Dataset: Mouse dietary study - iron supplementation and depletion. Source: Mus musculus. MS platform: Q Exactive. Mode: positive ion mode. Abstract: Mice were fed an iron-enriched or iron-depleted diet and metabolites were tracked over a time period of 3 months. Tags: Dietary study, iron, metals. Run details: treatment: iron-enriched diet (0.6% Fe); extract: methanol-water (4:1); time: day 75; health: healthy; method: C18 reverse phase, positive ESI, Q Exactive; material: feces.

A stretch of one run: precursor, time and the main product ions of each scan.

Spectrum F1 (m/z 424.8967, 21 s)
mz_values = [82.946, 87.978, 90.977, 106.951, 126.055, 182.997, 186.077, 201.007, 204.087, 219.017, 220.934, 241.000, 250.936, 261.029, 273.028, 277.023, 288.922, 288.971, 289.044, 309.731, 318.919, 319.033, 357.030, 365.105, 367.120]
intensity_values = [5, 11, 100, 11, 7, 3, 4, 6, 5, 3, 87, 4, 5, 10, 4, 7, 58, 13, 28, 3, 4, 3, 5, 21, 6]

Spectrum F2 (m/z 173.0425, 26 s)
mz_values = [86.097, 88.969, 89.940, 90.948, 91.956, 95.086, 105.935, 107.951, 113.964, 114.972, 116.071, 122.020, 123.946, 125.961, 128.951, 131.974, 145.061, 146.961, 149.941, 149.961, 150.014, 159.013, 167.972, 173.042]
intensity_values = [3, 16, 4, 8, 3, 3, 31, 3, 9, 4, 2, 3, 23, 3, 77, 5, 2, 48, 2, 7, 6, 3, 3, 100]

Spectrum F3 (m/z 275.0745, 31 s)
mz_values = [115.037, 159.028, 207.024, 275.074]
intensity_values = [5, 48, 1, 100]

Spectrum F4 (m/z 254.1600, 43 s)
mz_values = [84.960, 97.076, 98.060, 125.071, 137.046, 138.050, 166.134, 167.118, 194.129, 195.113, 196.134, 212.947, 220.108, 230.956, 237.135, 254.160]
intensity_values = [5, 2, 2, 3, 5, 5, 6, 11, 47, 61, 9, 6, 5, 5, 5, 100]

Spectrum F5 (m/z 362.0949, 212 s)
mz_values = [196.103, 227.095, 239.096, 245.106, 257.106, 275.116, 303.057, 321.068, 339.079, 357.089]
intensity_values = [6, 24, 36, 14, 44, 10, 4, 65, 100, 5]

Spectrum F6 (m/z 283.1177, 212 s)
mz_values = [81.071, 95.086, 97.101, 137.133, 155.143, 247.100, 265.109, 283.116]
intensity_values = [37, 37, 3, 50, 23, 8, 94, 100]

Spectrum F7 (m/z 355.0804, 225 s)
mz_values = [84.081, 105.862, 126.944, 130.086, 152.955, 201.107, 214.126, 253.117, 255.097, 257.114, 273.107, 295.057, 297.218, 330.918, 337.069, 355.080]
intensity_values = [4, 3, 13, 3, 3, 3, 4, 6, 83, 14, 93, 4, 12, 3, 41, 100]

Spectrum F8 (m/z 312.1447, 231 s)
mz_values = [81.071, 93.070, 95.086, 133.032, 133.101, 135.117, 149.133, 154.123, 159.117, 164.034, 164.107, 166.122, 177.128, 180.138, 182.044, 194.118, 195.138, 196.132, 206.117, 224.127, 238.107, 246.111, 248.127, 252.122, 264.121, 288.927, 294.135, 312.142]
intensity_values = [17, 5, 7, 13, 7, 13, 16, 100, 15, 8, 6, 9, 23, 10, 9, 13, 33, 5, 8, 10, 42, 5, 7, 10, 9, 6, 24, 91]

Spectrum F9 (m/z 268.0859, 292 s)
mz_values = [171.033, 189.044, 209.048, 227.059, 245.070, 263.080]
intensity_values = [7, 5, 8, 51, 100, 41]

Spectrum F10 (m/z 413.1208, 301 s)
mz_values = [168.139, 169.142, 196.134, 197.137, 289.069, 354.419, 413.122]
intensity_values = [8, 7, 5, 6, 3, 2, 100]

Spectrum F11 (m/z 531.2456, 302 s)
mz_values = [91.922, 241.111, 259.121, 267.090, 285.069, 285.101, 303.112, 495.227]
intensity_values = [4, 19, 11, 14, 4, 100, 37, 62]

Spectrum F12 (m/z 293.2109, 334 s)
mz_values = [79.055, 81.071, 91.055, 93.070, 95.050, 95.086, 97.065, 105.070, 107.086, 109.102, 119.086, 121.102, 123.081, 131.086, 133.102, 137.096, 145.101, 147.117, 149.097, 151.112, 159.117, 161.096, 163.112, 177.128, 223.133, 257.190, 275.201, 293.210]
intensity_values = [13, 23, 16, 26, 29, 38, 18, 14, 21, 19, 22, 17, 12, 10, 21, 30, 15, 11, 15, 57, 12, 10, 17, 14, 13, 13, 53, 100]

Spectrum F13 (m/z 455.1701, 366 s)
mz_values = [142.939, 196.134, 295.202, 335.219, 337.176, 355.187, 375.215, 393.226, 437.157, 455.170]
intensity_values = [100, 5, 3, 38, 3, 8, 3, 20, 5, 25]

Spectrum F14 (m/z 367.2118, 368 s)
mz_values = [95.086, 99.081, 105.070, 106.972, 107.086, 122.964, 125.059, 133.102, 161.097, 169.101, 189.092, 285.185, 303.197, 313.182, 323.183, 331.191, 349.163, 349.201, 349.244, 367.211]
intensity_values = [3, 2, 2, 2, 2, 2, 2, 3, 2, 2, 2, 3, 3, 4, 3, 4, 3, 18, 4, 100]

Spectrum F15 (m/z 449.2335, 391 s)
mz_values = [243.088, 244.096, 257.104, 378.154]
intensity_values = [58, 5, 3, 100]

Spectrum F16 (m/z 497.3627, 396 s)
mz_values = [81.071, 93.070, 105.071, 191.156, 237.161, 262.931, 293.220, 347.235, 361.250, 365.245, 379.260, 416.422, 444.324, 448.482, 451.248, 461.276, 461.339, 479.278, 479.349, 497.360]
intensity_values = [1, 1, 1, 1, 2, 1, 1, 2, 2, 4, 6, 1, 1, 1, 2, 1, 13, 2, 28, 100]

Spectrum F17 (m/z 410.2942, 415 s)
mz_values = [197.133, 269.191, 277.217, 311.235, 321.222, 339.232, 357.243, 357.288, 364.210, 375.253, 392.243, 410.291]
intensity_values = [3, 7, 7, 5, 13, 35, 100, 4, 9, 7, 5, 7]

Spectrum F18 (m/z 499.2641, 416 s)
mz_values = [90.977, 119.086, 158.964, 226.951, 431.277, 453.259]
intensity_values = [31, 4, 4, 4, 38, 100]

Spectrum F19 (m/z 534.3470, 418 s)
mz_values = [222.150, 326.211, 344.221, 362.233, 362.279, 411.220, 429.232, 447.242, 465.253, 483.261, 488.266, 493.246, 534.345]
intensity_values = [3, 4, 19, 76, 3, 5, 18, 47, 100, 4, 4, 6, 19]

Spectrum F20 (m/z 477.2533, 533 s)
mz_values = [95.086, 104.107, 395.226, 413.237, 418.241, 431.247, 449.258, 467.269, 472.274]
intensity_values = [4, 4, 5, 34, 6, 48, 100, 17, 5]

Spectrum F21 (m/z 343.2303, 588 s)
mz_values = [79.055, 81.071, 83.086, 87.027, 93.071, 95.086, 97.011, 99.027, 103.022, 105.034, 107.086, 109.102, 121.102, 133.102, 135.117, 155.089, 157.105, 163.076, 167.089, 169.105, 173.100, 183.120, 184.074, 259.206, 291.232, 293.193, 311.205, 325.220]
intensity_values = [22, 42, 21, 45, 37, 41, 46, 20, 22, 21, 28, 20, 26, 29, 24, 23, 31, 34, 26, 32, 19, 80, 23, 21, 46, 100, 27, 99]

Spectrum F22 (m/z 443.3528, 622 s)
mz_values = [81.071, 83.086, 85.102, 93.071, 95.086, 97.102, 107.086, 109.102, 111.117, 119.086, 121.102, 123.117, 135.117, 137.132, 139.076, 147.117, 149.097, 149.133, 151.076, 161.133, 165.055, 165.091, 177.091, 179.071, 203.108, 205.122, 425.343, 443.357]
intensity_values = [60, 42, 11, 16, 57, 32, 18, 45, 21, 12, 18, 29, 16, 15, 58, 12, 25, 15, 18, 12, 20, 100, 18, 25, 14, 11, 13, 63]

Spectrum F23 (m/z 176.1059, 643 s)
mz_values = [82.053, 93.045, 94.053, 95.061, 108.069, 134.072, 135.079, 153.090, 176.106]
intensity_values = [7, 4, 13, 3, 4, 42, 100, 4, 42]

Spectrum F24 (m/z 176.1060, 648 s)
mz_values = [82.053, 93.045, 94.053, 95.061, 108.069, 134.072, 135.079, 153.090, 176.106]
intensity_values = [7, 4, 14, 4, 4, 44, 100, 4, 44]

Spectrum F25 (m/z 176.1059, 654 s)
mz_values = [82.053, 93.045, 94.053, 95.061, 108.069, 134.071, 135.079, 153.090, 176.106]
intensity_values = [7, 4, 14, 4, 5, 45, 100, 4, 42]

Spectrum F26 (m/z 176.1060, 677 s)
mz_values = [82.053, 93.045, 94.053, 95.061, 108.069, 134.072, 135.079, 153.090, 176.106]
intensity_values = [7, 4, 15, 4, 5, 47, 100, 3, 39]

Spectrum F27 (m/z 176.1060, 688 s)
mz_values = [82.053, 93.045, 94.053, 95.061, 108.069, 134.072, 135.079, 153.090, 176.106]
intensity_values = [6, 4, 14, 3, 5, 43, 100, 4, 42]

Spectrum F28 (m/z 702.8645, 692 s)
mz_values = [90.977, 158.964, 226.952, 294.940, 362.927, 430.913]
intensity_values = [41, 52, 100, 5, 16, 5]

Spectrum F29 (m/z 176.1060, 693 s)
mz_values = [82.053, 93.045, 94.053, 95.061, 108.069, 134.072, 135.079, 153.090, 176.106]
intensity_values = [6, 4, 13, 3, 4, 43, 100, 3, 42]

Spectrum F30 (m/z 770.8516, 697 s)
mz_values = [90.977, 158.964, 226.952, 294.938, 362.927, 430.914]
intensity_values = [38, 51, 100, 7, 24, 13]

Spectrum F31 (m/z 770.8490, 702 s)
mz_values = [90.977, 158.964, 226.952, 294.939, 362.926, 430.914]
intensity_values = [40, 53, 100, 6, 23, 10]

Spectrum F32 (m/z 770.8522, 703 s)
mz_values = [90.977, 158.964, 226.952, 294.939, 362.926, 430.915]
intensity_values = [33, 51, 100, 6, 20, 10]

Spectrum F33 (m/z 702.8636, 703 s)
mz_values = [90.977, 158.964, 226.952, 294.940, 362.927, 430.915]
intensity_values = [39, 54, 100, 6, 22, 5]

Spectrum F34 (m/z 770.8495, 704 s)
mz_values = [90.977, 158.964, 226.952, 294.939, 362.926, 430.914]
intensity_values = [38, 51, 100, 7, 21, 12]

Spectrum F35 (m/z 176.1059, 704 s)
mz_values = [82.053, 93.045, 94.053, 95.061, 108.069, 134.072, 135.079, 153.090, 176.106]
intensity_values = [6, 4, 14, 3, 4, 44, 100, 4, 41]

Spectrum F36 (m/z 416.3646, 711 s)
mz_values = [122.073, 150.068, 151.076, 152.084, 164.084, 177.092, 191.107, 416.365]
intensity_values = [3, 24, 95, 9, 4, 3, 29, 100]

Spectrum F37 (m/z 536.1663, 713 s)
mz_values = [91.058, 149.045, 167.056, 223.064, 225.043, 239.095, 281.051, 283.031, 299.062, 344.977, 359.029, 415.037, 503.107]
intensity_values = [10, 15, 29, 4, 5, 8, 11, 6, 100, 15, 9, 13, 4]

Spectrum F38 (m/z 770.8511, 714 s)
mz_values = [90.977, 158.964, 226.952, 294.939, 362.926, 430.914]
intensity_values = [32, 48, 100, 6, 24, 11]

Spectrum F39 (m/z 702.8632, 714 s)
mz_values = [90.977, 158.964, 226.952, 294.939, 362.927, 430.914]
intensity_values = [36, 50, 100, 6, 18, 6]

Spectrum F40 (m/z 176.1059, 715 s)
mz_values = [82.053, 93.045, 94.053, 95.061, 108.069, 134.071, 135.079, 153.090, 176.106]
intensity_values = [6, 4, 14, 3, 4, 44, 100, 4, 42]

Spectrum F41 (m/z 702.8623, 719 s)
mz_values = [90.977, 158.964, 226.952, 294.939, 362.926, 430.915]
intensity_values = [40, 53, 100, 6, 16, 5]

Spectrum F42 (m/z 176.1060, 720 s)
mz_values = [82.053, 93.045, 94.053, 95.061, 108.069, 134.072, 135.079, 153.090, 176.106]
intensity_values = [6, 4, 14, 3, 5, 45, 100, 4, 41]

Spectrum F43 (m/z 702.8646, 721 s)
mz_values = [90.977, 158.964, 226.952, 294.939, 362.926, 430.913]
intensity_values = [40, 49, 100, 7, 19, 5]

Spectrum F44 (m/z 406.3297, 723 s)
mz_values = [90.977, 144.898, 185.043, 186.046, 328.016, 329.018, 360.324, 360.370, 406.330]
intensity_values = [3, 2, 3, 3, 6, 16, 77, 4, 100]

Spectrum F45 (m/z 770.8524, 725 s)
mz_values = [90.977, 158.964, 226.952, 294.939, 362.926, 430.915]
intensity_values = [41, 56, 100, 5, 22, 9]

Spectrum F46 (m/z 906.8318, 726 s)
mz_values = [90.977, 158.964, 226.952, 294.939, 362.926, 430.914, 498.899]
intensity_values = [28, 47, 100, 5, 24, 18, 4]

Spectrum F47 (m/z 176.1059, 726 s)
mz_values = [82.053, 93.045, 94.053, 95.061, 108.069, 134.072, 135.079, 153.090, 176.106]
intensity_values = [5, 4, 14, 3, 4, 42, 100, 4, 40]

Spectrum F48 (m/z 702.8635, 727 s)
mz_values = [90.977, 158.964, 226.952, 294.939, 362.927, 430.914]
intensity_values = [40, 55, 100, 5, 18, 6]

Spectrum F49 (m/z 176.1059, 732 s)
mz_values = [82.053, 93.045, 94.053, 108.069, 134.072, 135.079, 153.090, 176.106]
intensity_values = [5, 4, 13, 4, 41, 100, 4, 43]

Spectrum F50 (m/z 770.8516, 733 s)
mz_values = [90.977, 158.964, 226.952, 294.939, 362.927, 430.914]
intensity_values = [34, 52, 100, 5, 23, 9]

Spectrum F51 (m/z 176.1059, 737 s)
mz_values = [82.053, 93.045, 94.053, 95.061, 108.069, 134.071, 135.079, 153.090, 176.106]
intensity_values = [6, 4, 14, 3, 4, 45, 100, 4, 40]
